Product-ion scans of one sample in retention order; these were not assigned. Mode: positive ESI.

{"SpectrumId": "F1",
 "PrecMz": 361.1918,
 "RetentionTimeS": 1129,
 "peakList": [[81.0701,232],[115.0563,55],[131.0478,118],[158.0744,65],[183.0823,209],[219.0948,534],[247.1269,81],[256.1021,165],[259.1180,83],[261.1417,1000],[271.1236,255],[273.1327,256],[300.1255,848],[343.1711,382],[343.1884,430]]}

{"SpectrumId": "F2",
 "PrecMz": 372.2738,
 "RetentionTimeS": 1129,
 "peakList": [[73.0497,390],[74.0511,129],[129.0582,69],[133.0146,51],[147.0629,67],[148.0653,81],[152.0757,55],[156.8860,42],[160.0795,56],[165.0718,43],[180.0568,45],[191.0002,99],[207.9867,80],[222.9335,50],[223.9361,132],[249.9835,140],[249.9976,26],[250.9657,315],[251.9664,507],[265.0184,54],[266.0105,189],[266.0237,126],[266.0482,36],[266.9986,683],[268.0027,1000],[269.9819,200],[281.0551,74],[282.0462,56],[282.0631,102],[341.1003,82],[344.1932,246],[354.1727,208],[355.1063,188],[356.0749,593],[356.0976,63],[372.2778,43]]}

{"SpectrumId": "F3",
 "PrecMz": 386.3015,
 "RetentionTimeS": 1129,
 "peakList": [[69.0721,66],[86.0979,1000],[160.1328,262],[199.1789,752],[227.1656,49],[227.1771,224],[273.2170,135],[281.0953,28],[368.1802,57]]}

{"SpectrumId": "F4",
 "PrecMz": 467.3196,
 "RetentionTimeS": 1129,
 "peakList": [[67.0638,47],[91.0572,27],[93.0721,83],[141.0728,136],[147.1194,35],[149.1398,105],[243.2179,134],[261.2191,46],[279.2335,1000],[395.2773,568]]}

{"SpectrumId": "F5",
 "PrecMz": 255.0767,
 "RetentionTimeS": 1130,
 "peakList": [[77.0362,29],[126.0450,51],[127.0534,193],[128.0459,56],[132.8990,19],[140.0519,19],[153.0598,147],[154.0639,587],[155.0615,61],[164.0487,32],[170.0181,32],[179.0669,77],[180.0656,44],[181.0742,1000],[182.0562,83],[209.0688,905],[227.0751,136],[237.0646,115]]}

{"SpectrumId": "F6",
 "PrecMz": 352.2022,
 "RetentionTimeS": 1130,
 "peakList": [[128.0508,18],[139.0549,19],[154.0602,20],[166.0611,31],[167.0748,26],[168.0750,15],[168.0829,28],[181.0768,82],[182.0788,59],[183.0915,16],[195.0902,233],[207.0787,34],[221.0954,35],[222.1032,132],[223.1018,18],[223.1123,12],[235.1016,33],[235.1197,12],[236.1184,545],[237.1250,950],[238.1376,18],[266.1660,29],[334.1602,22],[352.2047,1000]]}

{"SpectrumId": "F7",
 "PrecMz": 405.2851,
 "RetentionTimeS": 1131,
 "peakList": [[67.0566,303],[79.0572,329],[81.0729,665],[105.0694,284],[109.0239,193],[121.1009,457],[149.0296,226],[175.1087,122],[277.2051,1000],[369.2501,355]]}

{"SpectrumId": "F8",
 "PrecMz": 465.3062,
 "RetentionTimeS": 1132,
 "peakList": [[69.0774,30],[81.0662,43],[81.0726,86],[91.0564,57],[107.0835,174],[131.0840,41],[135.1192,56],[137.0470,28],[137.1296,56],[145.0986,29],[147.1243,15],[155.1082,30],[161.1290,30],[165.1309,46],[171.0003,47],[177.1182,96],[195.1380,50],[197.1531,34],[251.0834,76],[261.2255,58],[279.2343,1000],[293.2056,62],[293.2262,41],[297.2430,475],[315.2623,64],[465.3112,78]]}

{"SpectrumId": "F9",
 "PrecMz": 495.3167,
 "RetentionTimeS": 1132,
 "peakList": [[81.0725,27],[95.0903,12],[135.1159,63],[147.1188,11],[149.1353,33],[223.1745,18],[261.2198,20],[279.2299,343],[297.2387,152],[353.2180,11],[408.2743,25],[465.2938,92],[495.3193,1000]]}

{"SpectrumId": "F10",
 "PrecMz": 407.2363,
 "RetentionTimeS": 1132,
 "peakList": [[216.1313,81],[308.1910,97],[389.1461,109],[407.2372,1000]]}

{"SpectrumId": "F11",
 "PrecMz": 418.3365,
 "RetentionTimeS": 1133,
 "peakList": [[72.0820,236],[73.0848,190],[79.0558,345],[80.0596,149],[87.0466,259],[90.0574,158],[121.0998,122],[151.0356,68],[181.0491,299],[240.1711,172],[241.1570,690],[257.1811,89],[258.1819,357],[259.1005,357],[346.2999,258],[364.2929,477],[364.3108,318],[365.2986,212],[400.3079,111],[400.3290,1000]]}

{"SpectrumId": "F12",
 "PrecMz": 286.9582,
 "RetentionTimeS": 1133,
 "peakList": [[55.0576,61],[63.0009,550],[64.9991,372],[80.9775,270],[98.9848,1000],[124.9984,395],[125.0073,137],[160.9735,311],[162.9747,139],[224.9685,552],[227.8636,41]]}

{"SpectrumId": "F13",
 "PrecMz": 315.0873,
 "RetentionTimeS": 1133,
 "peakList": [[84.9574,78],[95.0848,332],[131.0857,585],[167.0302,990],[174.0618,225],[193.0531,236],[229.0496,386],[259.0872,274],[279.2338,142],[279.2468,427],[282.0471,1000]]}

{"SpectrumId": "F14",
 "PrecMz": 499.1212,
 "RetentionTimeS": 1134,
 "peakList": [[145.0519,61],[233.0600,52],[337.0631,94],[337.0865,94],[481.3058,280],[499.1150,1000]]}

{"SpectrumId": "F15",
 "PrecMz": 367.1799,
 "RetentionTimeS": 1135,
 "peakList": [[110.9774,95],[111.9858,32],[211.0438,196],[211.0663,1000],[222.0524,179],[307.1331,105],[323.2229,54],[349.1653,112],[349.1996,112]]}

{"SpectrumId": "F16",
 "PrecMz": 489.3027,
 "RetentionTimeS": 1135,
 "peakList": [[160.1329,77],[168.0943,35],[251.0959,11],[331.1668,37],[489.3073,1000]]}

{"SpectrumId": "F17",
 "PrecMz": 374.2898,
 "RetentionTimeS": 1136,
 "peakList": [[69.0341,36],[73.0459,258],[74.0497,150],[81.0707,39],[87.0436,41],[108.0867,45],[115.0396,233],[118.0906,94],[121.0978,48],[179.0706,116],[210.0270,252],[252.9754,311],[268.0176,534],[268.9950,499],[269.9982,1000],[284.0429,73],[358.0699,946]]}

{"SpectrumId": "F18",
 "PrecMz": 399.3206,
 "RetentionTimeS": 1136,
 "peakList": [[69.0746,17],[70.0639,9],[72.0825,73],[79.0567,27],[91.0541,19],[93.0718,88],[109.1059,11],[131.0833,47],[149.1410,74],[195.0556,14],[234.1785,47],[252.2003,273],[257.1069,16],[269.2264,442],[346.2861,189],[363.2829,39],[363.3098,319],[364.2865,135],[381.3111,534],[382.2898,99],[382.2980,60],[399.3159,1000]]}

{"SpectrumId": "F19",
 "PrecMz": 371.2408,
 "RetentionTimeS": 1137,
 "peakList": [[55.0576,21],[57.0742,13],[71.0885,12],[73.0480,280],[83.0483,11],[101.0597,11],[111.0447,16],[115.0024,13],[129.0532,62],[133.0161,57],[135.0029,25],[137.1231,11],[147.0666,34],[149.0453,39],[178.9619,27],[188.9885,13],[190.9994,51],[192.9880,13],[195.0959,13],[202.9948,20],[205.0202,22],[207.0339,31],[222.9358,79],[223.0683,11],[248.9903,160],[250.9667,486],[265.0217,152],[266.1481,68],[266.9989,1000],[268.9638,12],[268.9769,17],[281.0520,203],[285.0181,46],[339.0282,35],[355.0688,323],[371.2357,100]]}

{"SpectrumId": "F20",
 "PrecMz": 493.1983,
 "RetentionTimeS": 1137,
 "peakList": [[277.0944,35],[305.0852,18],[317.0934,167],[403.1881,63],[447.2081,22],[475.2583,68],[493.1927,1000]]}

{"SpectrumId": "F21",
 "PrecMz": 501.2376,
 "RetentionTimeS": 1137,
 "peakList": [[70.0650,16],[120.0849,86],[211.0631,57],[251.0932,93],[333.1617,71],[333.1773,336],[351.1845,403],[501.2313,1000]]}

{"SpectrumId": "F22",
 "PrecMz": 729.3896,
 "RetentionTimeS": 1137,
 "peakList": [[135.1226,51],[137.1314,128],[195.1334,61],[261.2126,177],[261.2262,282],[279.2369,1000],[297.2357,583],[297.2539,151],[315.2479,271],[333.2646,438],[465.3135,235],[711.3550,233],[729.3805,295]]}

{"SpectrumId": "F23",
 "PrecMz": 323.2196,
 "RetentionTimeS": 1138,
 "peakList": [[71.0531,133],[79.0553,70],[81.0713,142],[93.0693,76],[109.0984,246],[119.0849,343],[121.1069,260],[133.1050,91],[150.0929,193],[180.1002,106],[287.2376,1000],[323.2173,636]]}

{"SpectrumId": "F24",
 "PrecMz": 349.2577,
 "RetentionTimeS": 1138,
 "peakList": [[55.0592,139],[67.0597,31],[81.0720,203],[91.0581,358],[95.0841,110],[99.0788,299],[107.0832,155],[121.1067,165],[135.1160,87],[171.1084,197],[277.2217,313],[278.2313,63],[295.2229,1000]]}

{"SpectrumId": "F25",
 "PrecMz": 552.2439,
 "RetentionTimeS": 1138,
 "peakList": [[167.0557,291],[195.0417,70],[195.0585,279],[213.0739,73],[216.1243,49],[296.1049,1000],[324.0998,974],[420.9845,137],[437.1838,349],[437.1946,157],[552.2460,432]]}

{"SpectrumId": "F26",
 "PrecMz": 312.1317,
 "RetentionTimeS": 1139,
 "peakList": [[73.0483,166],[140.0432,115],[140.0512,707],[167.0525,251],[167.0630,1000],[195.0506,747],[213.0667,95]]}

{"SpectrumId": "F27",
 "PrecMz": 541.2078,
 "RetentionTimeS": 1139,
 "peakList": [[220.0549,638],[363.2600,409],[523.3192,492],[541.2115,1000]]}

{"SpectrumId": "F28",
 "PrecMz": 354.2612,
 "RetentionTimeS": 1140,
 "peakList": [[110.0772,286],[128.9599,232],[185.0763,186],[308.1084,479],[336.2611,1000],[336.2856,125]]}

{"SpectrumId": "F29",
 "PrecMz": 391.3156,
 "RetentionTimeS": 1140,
 "peakList": [[57.0738,27],[65.0396,13],[70.0665,59],[71.0880,19],[121.0301,54],[149.0230,1000],[149.1336,11],[163.1165,28],[167.0333,57],[171.1140,20],[308.2596,102],[326.2822,24],[337.2931,20],[358.0553,25],[358.0820,29],[373.2962,46],[373.3072,129],[391.3200,74]]}

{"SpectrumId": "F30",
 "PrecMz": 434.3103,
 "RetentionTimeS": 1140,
 "peakList": [[102.0550,740],[109.0999,459],[135.1217,170],[273.1897,969],[380.2733,1000],[380.2878,572]]}

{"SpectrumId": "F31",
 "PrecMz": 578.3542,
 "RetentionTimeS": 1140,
 "peakList": [[69.0710,36],[70.0669,206],[86.0978,564],[116.0665,35],[144.1027,1000],[181.0945,181],[199.1764,30],[199.1831,46],[206.1021,62],[209.0869,171],[233.1020,49],[257.1891,129],[294.1761,625],[322.1617,125],[322.1846,395],[407.2289,22],[407.2594,797],[407.2778,335],[435.2588,750],[435.2940,34],[578.3583,748]]}

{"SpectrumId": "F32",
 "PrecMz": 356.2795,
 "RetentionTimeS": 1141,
 "peakList": [[62.0628,162],[67.0529,36],[79.0553,78],[91.0537,112],[109.1028,92],[152.1042,36],[167.0739,114],[169.1205,153],[223.9300,88],[251.9609,187],[310.1404,104],[310.1913,155],[320.2628,1000],[338.2592,271]]}

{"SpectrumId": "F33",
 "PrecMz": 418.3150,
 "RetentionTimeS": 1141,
 "peakList": [[69.0352,80],[86.0636,583],[87.0413,316],[87.0476,135],[104.0752,641],[172.0798,127],[191.1040,401],[252.1345,153],[279.2266,323],[297.2455,1000],[354.0953,727],[400.2898,967]]}

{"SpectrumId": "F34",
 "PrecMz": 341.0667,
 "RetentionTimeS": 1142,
 "peakList": [[77.0412,211],[81.0776,173],[91.0544,252],[93.0652,46],[151.0557,118],[152.0638,1000],[165.0687,801],[167.0822,124],[182.0781,130],[198.0271,68],[211.0855,697],[226.0660,289],[228.0882,580],[242.0658,224],[247.0473,113],[251.0490,76],[265.0644,117],[269.1403,236]]}

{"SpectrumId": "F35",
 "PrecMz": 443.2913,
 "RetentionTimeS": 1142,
 "peakList": [[209.0248,17],[231.1110,18],[280.0941,20],[443.2946,1000]]}

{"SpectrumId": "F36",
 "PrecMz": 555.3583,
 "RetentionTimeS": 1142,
 "peakList": [[168.1126,52],[423.3144,42],[491.0860,179],[537.3427,94],[555.3561,1000]]}

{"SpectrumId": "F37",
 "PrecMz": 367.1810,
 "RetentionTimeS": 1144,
 "peakList": [[110.9713,182],[151.0402,106],[166.1050,56],[167.0330,112],[195.0702,423],[209.9757,251],[211.0518,188],[211.0663,1000],[221.0825,257],[225.0698,130],[233.0837,264],[237.0780,133],[251.0957,925],[279.0900,289],[331.1508,472],[331.1702,236],[349.1469,162],[349.1729,646],[349.1975,242]]}

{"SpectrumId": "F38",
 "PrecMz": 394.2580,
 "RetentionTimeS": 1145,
 "peakList": [[164.0756,22],[168.1127,59],[192.0623,31],[306.1817,79],[348.1469,21],[376.2481,99],[394.2546,1000]]}

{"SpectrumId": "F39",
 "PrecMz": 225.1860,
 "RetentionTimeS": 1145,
 "peakList": [[62.9829,44],[67.0522,61],[69.0000,15],[73.0469,47],[73.0548,32],[75.0283,128],[77.0389,179],[91.0585,18],[97.9366,73],[105.0333,57],[119.0022,192],[147.0714,67],[162.9481,24],[164.9643,95],[166.9796,120],[177.9806,99],[191.0115,51],[192.9966,1000],[208.0340,40],[209.0272,494]]}

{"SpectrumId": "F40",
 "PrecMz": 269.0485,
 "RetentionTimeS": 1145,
 "peakList": [[51.0252,55],[56.9661,58],[56.9725,58],[67.0562,190],[70.0653,97],[79.0581,275],[81.0389,70],[85.0713,285],[91.0524,369],[107.0825,80],[123.0502,343],[147.0585,657],[147.1158,94],[167.0600,1000],[175.0397,102],[192.0495,107],[195.0564,216],[209.1605,448],[223.0819,231],[223.1093,231]]}

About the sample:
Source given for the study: vinegar
MS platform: Agilent 5977B,  TripleTOF5600
Material: commercial vinegar
Title: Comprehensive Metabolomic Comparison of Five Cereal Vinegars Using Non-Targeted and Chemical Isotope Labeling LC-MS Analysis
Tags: GC-MS, LC-MS
Accession: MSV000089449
